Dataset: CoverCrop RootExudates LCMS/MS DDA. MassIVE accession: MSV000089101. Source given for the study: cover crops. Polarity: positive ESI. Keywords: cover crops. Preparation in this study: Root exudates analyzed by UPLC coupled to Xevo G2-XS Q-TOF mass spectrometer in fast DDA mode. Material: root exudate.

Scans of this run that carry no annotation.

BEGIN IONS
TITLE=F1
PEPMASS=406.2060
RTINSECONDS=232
112.1150 100
236.1503 82
84.0866 72
144.1012 55
288.1431 52
166.1329 49
264.1469 45
301.1722 43
324.1385 43
300.1727 42
317.1869 41
389.1925 35
84.0800 35
238.0873 34
324.1636 34
236.1044 33
318.1329 33
233.0707 30
267.2024 30
293.1745 30
345.0948 30
184.1351 30
196.0723 29
219.1064 29
114.0904 28
206.1675 28
209.0579 28
212.1249 28
366.1372 27
231.1842 26
202.1479 25
352.1763 25
163.0418 24
245.1548 23
260.0877 23
290.1638 23
END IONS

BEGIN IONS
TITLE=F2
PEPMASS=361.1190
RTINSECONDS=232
149.0255 100
255.1196 44
344.1646 34
288.1733 33
207.0824 32
132.0657 29
303.1297 28
241.1397 27
245.0991 27
64.8846 23
133.1091 21
207.1548 21
220.9631 20
259.0895 20
244.1049 19
327.1129 19
279.1448 19
136.0722 18
316.1934 18
231.0936 18
114.0512 17
179.0760 16
254.1293 16
303.1550 16
275.1083 15
317.2121 15
238.1352 15
316.1373 14
261.1796 14
286.0278 13
181.0762 12
222.1391 12
149.1030 12
154.0730 12
203.1408 12
167.0713 11
END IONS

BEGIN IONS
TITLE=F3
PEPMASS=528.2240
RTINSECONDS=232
408.1883 100
390.1739 41
246.1355 24
112.1130 18
391.1894 17
247.1496 13
265.1462 13
349.1740 12
348.2325 12
390.1908 12
511.2219 10
214.0973 9
391.1767 9
129.1087 7
145.0502 7
474.2191 7
499.2080 7
387.1547 6
393.1397 6
510.2634 6
341.1022 6
202.0208 6
457.0996 6
231.1988 6
207.0767 6
510.2835 6
142.1263 6
354.1507 6
512.1732 5
70.0628 5
100.1122 5
164.0570 5
493.1635 5
327.2283 5
373.1681 5
309.0846 5
END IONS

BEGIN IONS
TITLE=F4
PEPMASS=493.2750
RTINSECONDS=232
379.2677 100
380.2733 9
END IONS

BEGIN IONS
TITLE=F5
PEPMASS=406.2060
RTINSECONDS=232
260.1757 100
157.0503 89
112.1161 76
346.0729 75
388.2278 73
228.1124 72
84.0789 68
371.2445 67
133.0703 66
296.1149 66
137.0663 62
347.1960 57
115.0933 53
275.0655 49
346.1676 49
389.2393 49
258.0849 48
388.1743 45
388.1944 44
389.2106 44
389.1657 43
144.1026 42
247.9968 41
287.0767 41
129.0535 39
157.1025 39
256.1277 39
388.2443 39
223.1480 37
195.0853 36
249.2096 36
114.0911 35
211.1283 35
136.0794 34
290.1162 34
294.2265 33
END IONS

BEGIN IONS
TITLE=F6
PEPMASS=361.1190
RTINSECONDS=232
279.1761 100
179.0958 95
199.0718 73
255.1748 62
275.0679 61
149.0252 57
132.0651 55
185.0889 53
192.1505 49
234.0603 49
313.1996 44
196.1366 43
261.0985 39
114.0902 36
158.1257 35
227.1763 34
318.1328 31
114.0650 30
251.1422 30
96.0467 30
184.1370 30
279.1446 29
178.1339 29
254.1346 28
179.0743 28
185.1198 28
253.1635 27
178.1242 26
242.1481 26
114.0511 26
122.0572 25
135.0433 24
303.1379 24
119.0945 23
121.0945 23
177.0637 23
END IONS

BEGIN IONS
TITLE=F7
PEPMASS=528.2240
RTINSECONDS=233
408.1922 100
390.1683 44
246.1317 42
112.1124 38
409.1882 33
390.1835 26
391.1844 23
348.2279 15
311.1354 13
441.1656 12
484.2751 12
164.0542 12
339.1273 12
381.1223 12
244.1573 11
403.6653 10
356.0084 10
269.1932 10
506.1764 10
443.0363 9
86.0974 9
229.1625 8
315.1188 7
443.1655 7
363.6754 7
367.0650 7
328.2435 7
334.1208 7
340.1523 7
144.0663 7
354.1689 7
348.1713 6
510.1765 6
341.1148 6
465.2121 6
162.1400 5
END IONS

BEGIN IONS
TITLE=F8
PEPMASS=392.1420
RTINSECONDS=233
208.1376 100
149.0258 90
351.1319 73
126.0589 70
226.1453 63
126.0517 63
298.1365 47
265.1573 45
374.1599 43
112.1182 42
244.1582 36
302.8111 33
351.1470 33
149.0182 32
127.0372 31
204.1100 30
245.1635 28
375.2491 28
139.1293 27
278.2494 27
151.1240 26
108.0474 25
116.0772 25
144.0684 25
231.1831 25
198.0573 23
347.1320 23
97.0368 22
244.1690 22
115.0406 22
109.0549 21
210.1396 21
346.1689 21
166.0778 20
376.1876 20
137.0683 19
END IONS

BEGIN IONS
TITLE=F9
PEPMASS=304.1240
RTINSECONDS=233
228.1033 100
148.0401 61
149.0255 59
207.0657 52
207.0547 20
166.0500 16
114.0931 13
263.1299 12
175.0770 12
121.0738 12
246.1115 11
268.1307 10
244.1231 9
204.0688 9
206.0861 9
106.0644 9
124.0896 9
223.1141 9
120.0487 8
176.0832 8
229.1028 8
206.1331 8
109.0639 7
98.0951 7
221.0468 7
223.0328 7
230.1221 7
69.0582 6
133.0216 6
221.0631 6
245.1701 6
117.0765 6
184.0993 6
112.1363 6
222.0912 6
136.1208 6
END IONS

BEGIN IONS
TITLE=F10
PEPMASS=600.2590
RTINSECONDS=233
340.2490 100
420.2090 87
340.2633 62
365.1977 48
461.2292 47
328.1379 47
359.2728 43
528.2974 39
260.1747 38
309.1989 34
358.1248 34
557.2683 31
341.2521 30
118.0850 27
329.1502 27
501.1836 27
565.2665 25
359.2615 24
358.2583 24
223.1546 23
325.1206 23
547.2691 23
358.3033 21
382.2406 21
416.1588 21
165.0494 21
329.0453 21
515.3505 21
229.1587 20
439.2903 20
438.2860 19
459.2974 19
503.3197 19
212.0943 19
257.0614 18
313.1429 18
END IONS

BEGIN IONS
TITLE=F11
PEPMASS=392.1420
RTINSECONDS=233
149.0245 100
208.1309 90
126.0531 65
244.1561 55
351.1453 46
144.0626 38
112.1134 38
375.1538 37
115.0397 34
375.2455 29
226.1423 28
149.0168 27
294.2117 24
297.1996 23
311.0734 21
392.1428 20
108.0443 20
244.1660 20
97.0262 19
127.0932 19
326.1878 19
127.0638 17
258.0450 16
352.1419 16
97.0328 16
374.1746 16
375.2319 16
296.1360 15
239.1189 15
259.1846 14
170.1107 14
267.1610 14
278.2375 14
292.1123 14
120.9628 14
279.1383 13
END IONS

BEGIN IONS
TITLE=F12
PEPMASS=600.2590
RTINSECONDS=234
340.2450 100
340.2574 52
184.1354 36
358.2704 31
582.2663 25
358.2513 23
420.2241 21
318.2024 20
420.2414 16
458.3475 16
269.1568 15
420.2035 15
297.1778 14
583.2704 13
341.2469 13
363.1612 13
421.2276 12
166.1290 12
414.1158 12
118.0942 11
386.1810 11
258.1704 11
547.2874 11
474.1553 10
105.0708 10
142.0491 10
206.1229 9
263.1345 9
266.2178 9
350.0983 9
413.1725 9
465.0931 9
477.0623 9
485.1723 9
483.1489 8
163.1085 8
END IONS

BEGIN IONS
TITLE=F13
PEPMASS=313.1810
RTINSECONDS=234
114.0918 100
298.0522 67
298.0410 28
253.2233 23
278.1327 12
115.0768 11
129.0729 11
120.0810 10
131.1183 9
232.1080 9
137.0985 9
214.0714 8
82.0757 8
107.0525 8
99.0549 7
123.0862 7
231.1383 7
202.0964 7
233.1299 7
186.0717 7
125.1059 7
133.1043 7
98.0939 6
157.0793 6
119.0942 6
130.0489 6
188.1076 6
232.1012 6
132.1021 6
231.0930 6
98.0635 6
102.0101 6
112.1096 6
231.0798 6
141.1204 5
168.0610 5
END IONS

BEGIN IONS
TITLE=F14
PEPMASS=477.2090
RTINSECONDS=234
114.0965 100
449.3211 76
115.0929 74
333.0958 55
226.1298 54
460.2734 53
342.1470 52
300.1344 45
419.0523 44
431.1773 42
284.7056 40
459.2199 37
265.1447 36
441.2599 35
98.0292 33
389.1371 33
407.1818 33
312.1392 32
288.1443 31
330.1169 30
461.3244 30
310.1108 29
460.2556 29
406.2421 29
461.3070 29
131.0537 28
154.1274 28
307.1477 28
459.2772 28
333.1931 27
276.1797 26
123.1197 25
308.1394 25
200.0218 24
208.0407 24
298.1738 24
END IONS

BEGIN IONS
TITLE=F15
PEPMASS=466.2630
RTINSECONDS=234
466.2644 100
363.2179 26
114.0945 21
128.0735 19
307.1191 17
405.2552 15
289.1133 12
151.0461 12
298.1330 12
224.1416 11
448.1994 11
348.2224 11
112.1180 10
114.1017 10
280.1551 10
186.0840 10
267.1685 10
332.2094 9
336.2183 9
107.0503 9
289.1554 9
449.2118 9
210.1543 9
297.1017 9
394.2635 9
324.1230 9
277.0590 8
299.1420 8
319.0473 8
431.0780 8
420.2622 8
331.0910 8
182.0832 7
340.1711 7
135.0468 7
184.1369 7
END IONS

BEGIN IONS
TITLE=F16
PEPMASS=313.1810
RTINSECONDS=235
114.0906 100
298.0481 89
96.0858 41
154.1262 35
171.1564 35
147.0871 34
119.0863 32
231.0830 27
91.0561 27
270.0519 26
299.0541 25
135.0464 21
173.1407 19
214.0622 16
295.1799 16
253.2249 16
105.0774 15
254.2451 15
101.0851 15
165.0944 14
83.0887 14
132.1082 13
112.1151 13
121.0860 13
148.0831 13
151.1125 13
77.0394 12
86.0609 12
173.0685 12
269.0380 12
142.0661 12
113.1189 12
231.1127 11
214.0945 11
151.1242 11
194.0744 11
END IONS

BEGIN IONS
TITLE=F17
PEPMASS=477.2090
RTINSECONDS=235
449.3083 100
441.1613 72
461.3090 53
282.1183 36
360.1064 36
358.1182 34
199.1350 32
288.1515 28
466.7163 28
84.0820 25
316.1890 25
448.1999 24
171.1495 24
317.1555 24
318.1025 23
325.1565 23
421.1859 23
98.0941 23
316.0955 22
173.7867 19
396.1661 19
460.2368 18
205.0636 18
293.1252 18
377.1263 18
128.1071 17
311.1783 17
394.8607 17
155.9908 17
415.1593 17
145.0870 16
155.1376 16
258.1339 16
311.2089 16
323.1587 16
407.7299 16
END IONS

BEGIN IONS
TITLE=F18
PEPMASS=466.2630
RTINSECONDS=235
466.2583 100
114.0985 72
242.1191 28
114.0550 21
208.1774 18
327.0984 17
384.1620 17
406.2289 16
237.0904 16
228.1600 16
348.2434 15
388.2625 15
212.1420 14
266.1401 14
229.0093 14
378.1844 14
301.1454 13
413.2523 13
199.1439 13
334.1446 13
113.0279 13
343.1470 13
168.0719 12
320.1730 12
143.1206 11
288.2517 11
245.1326 11
448.1765 11
263.0800 10
409.2409 10
448.2557 10
144.0691 10
183.0430 10
192.0458 10
241.0444 10
355.2632 10
END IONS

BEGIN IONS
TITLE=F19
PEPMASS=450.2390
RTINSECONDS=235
144.1040 100
84.0807 71
288.1400 68
270.1462 66
149.0237 65
207.0632 52
171.0862 45
307.1329 39
278.1371 37
144.0933 35
335.1259 34
344.1341 33
109.1052 31
205.0960 31
312.8085 31
149.0312 31
195.0696 31
145.1001 30
114.0895 29
432.2495 29
433.1813 28
150.0863 27
192.0774 26
246.1386 26
341.1612 25
350.1854 25
217.1336 23
265.1267 23
312.1918 23
353.2213 23
167.1385 22
351.6545 22
96.0871 21
192.1747 20
320.1467 19
127.0416 19
END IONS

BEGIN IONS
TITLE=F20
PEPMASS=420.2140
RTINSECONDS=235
360.1754 100
225.1724 70
187.0692 53
274.1345 41
256.1284 40
283.1437 38
304.1640 35
206.0774 33
220.1889 33
105.0434 32
100.1151 31
377.0822 30
136.0803 29
151.1301 28
403.1727 27
157.1039 27
179.1594 27
112.1119 26
391.1543 26
112.0429 25
169.0601 25
144.0962 25
268.1251 24
85.0624 23
121.0257 23
328.0252 23
250.1628 23
363.2117 23
196.1187 22
222.1506 21
243.1221 21
207.0616 20
357.1409 20
151.1201 20
148.0492 19
182.1537 19
END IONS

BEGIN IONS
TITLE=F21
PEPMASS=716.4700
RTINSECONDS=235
662.4565 100
716.4804 79
662.4341 54
663.4509 30
663.4270 22
663.4666 12
399.4279 7
169.1402 6
548.1180 6
699.4673 6
698.1745 5
387.1794 5
494.2310 5
644.4321 4
518.5998 4
462.7466 4
END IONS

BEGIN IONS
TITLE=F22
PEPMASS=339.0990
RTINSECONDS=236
114.0901 100
112.1134 73
213.1956 30
257.0917 26
304.1956 25
265.0930 24
256.1465 23
280.1513 23
149.0331 21
166.0903 21
213.1045 18
174.1190 18
176.1149 17
212.1276 17
94.9911 17
105.0694 16
286.6915 16
84.0497 16
99.0811 16
111.0499 15
206.1215 15
221.0901 15
295.1353 15
241.1471 15
265.1986 15
321.1746 15
102.0503 14
93.0768 14
166.1199 14
196.1772 14
100.1175 13
157.0172 13
186.1149 13
205.0712 13
209.1790 13
227.1797 13
END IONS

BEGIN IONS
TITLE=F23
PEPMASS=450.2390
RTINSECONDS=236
84.0822 100
288.1415 59
144.1111 55
270.1435 55
207.0621 54
97.0314 47
209.1311 47
191.0858 43
299.1770 43
430.2341 43
405.2562 37
433.1911 36
414.2037 33
84.0770 31
207.0772 30
96.0491 29
259.1266 29
432.2302 28
144.0970 27
359.1467 26
210.1607 26
258.1331 26
359.0868 25
391.2618 25
432.1488 25
432.2468 25
252.1183 24
225.9893 24
279.1125 24
145.1075 22
427.1422 22
249.1877 21
292.1674 21
374.0276 21
416.1671 21
178.0889 20
END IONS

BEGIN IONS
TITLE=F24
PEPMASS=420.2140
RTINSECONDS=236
420.2082 100
403.1907 49
309.1784 37
392.2779 32
151.1263 29
287.1515 28
240.9351 24
379.6530 24
403.2295 24
178.0608 23
402.2659 23
304.1463 22
221.0547 21
338.0169 21
245.9564 20
149.0551 19
247.1343 19
249.0510 19
331.1682 19
349.1765 19
164.0930 18
227.0801 18
121.0297 18
230.1419 17
280.1606 17
217.1463 17
235.1383 17
272.0717 17
358.1713 17
363.2326 17
144.0670 16
267.0730 16
321.2076 16
163.0894 16
192.1091 16
253.9548 16
END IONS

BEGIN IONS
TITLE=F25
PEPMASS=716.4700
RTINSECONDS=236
662.4462 100
716.4702 38
663.4531 25
364.1317 10
594.3076 7
584.3302 5
610.2391 5
401.1041 4
128.0669 4
END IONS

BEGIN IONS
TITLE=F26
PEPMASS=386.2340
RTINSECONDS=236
114.0918 100
133.0947 38
241.1914 34
89.0593 25
145.1370 22
273.1535 18
213.1988 17
226.1993 14
128.1180 14
295.2075 13
303.2021 13
100.1168 12
196.1717 11
215.0887 11
228.1589 11
121.0658 11
368.1917 11
305.1198 10
112.1137 10
288.0913 10
143.0959 9
254.1557 8
133.0836 8
227.1728 8
328.6991 8
207.0734 8
112.1072 7
236.1209 7
299.0997 7
305.0759 7
197.0462 7
210.1468 7
333.1466 7
307.0994 7
340.2538 7
272.0637 7
END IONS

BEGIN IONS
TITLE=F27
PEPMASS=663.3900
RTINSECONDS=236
470.1047 100
380.2749 94
620.3181 76
250.1223 71
409.2392 64
435.2142 64
646.2062 64
605.6453 62
330.1295 61
632.4146 59
342.1724 58
296.1512 48
629.2529 48
401.0669 47
427.1877 47
601.2917 45
361.1462 44
194.1116 42
490.3306 42
550.3206 42
645.1179 41
450.2495 39
470.2975 39
585.2922 39
587.1483 39
641.2070 39
400.1171 38
620.2504 38
250.1552 36
392.7061 36
405.2407 36
407.1375 36
472.1757 36
577.7673 36
632.3211 36
634.3611 36
END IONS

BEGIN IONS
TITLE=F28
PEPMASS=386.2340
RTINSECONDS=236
114.0914 100
241.1937 43
114.0985 35
210.1503 30
228.1628 26
242.1951 18
89.0611 16
100.1097 15
128.1074 12
318.2074 12
206.1149 11
209.1611 10
196.1631 10
213.1949 10
246.1934 9
162.0624 8
245.1983 8
145.1367 8
244.2054 8
229.1528 8
323.1461 8
342.1613 7
128.0704 7
368.1758 7
219.0370 7
127.0584 7
140.9669 7
225.1614 7
228.1768 7
196.1834 7
269.0272 7
255.1358 7
276.1356 7
286.1284 7
133.0862 7
142.0896 7
END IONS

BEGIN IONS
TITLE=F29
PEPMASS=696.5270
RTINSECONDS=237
696.5343 100
597.4298 6
584.3905 3
528.6846 3
397.0581 3
507.0856 3
247.1348 3
342.0833 3
393.1356 3
517.2025 2
598.1968 2
298.0503 2
347.6811 2
369.2812 2
390.1593 2
608.2537 2
453.3629 2
534.3915 2
680.2903 2
680.1332 2
532.2630 2
214.1554 2
363.1481 2
287.1232 2
139.0459 2
474.1461 2
569.4796 2
400.2119 2
412.1159 2
205.0607 2
335.0471 2
387.0255 2
467.3264 2
266.1043 2
362.1696 2
368.2646 2
END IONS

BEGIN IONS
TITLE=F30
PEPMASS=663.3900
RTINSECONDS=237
586.2308 100
569.3118 92
237.0957 82
521.7623 81
216.1024 74
399.1195 74
610.2435 62
533.6876 58
654.7526 56
362.1599 55
627.1851 55
643.5771 55
341.1633 54
358.1035 51
144.1031 49
312.1350 49
380.1657 47
462.1350 45
619.4297 45
573.0568 44
604.5700 42
623.6872 42
647.3584 42
259.1664 41
540.0542 41
569.3376 41
254.1754 40
347.0222 40
435.1602 40
633.4729 38
399.0327 37
500.1523 37
591.3811 36
492.1472 35
536.9790 35
620.3708 35
END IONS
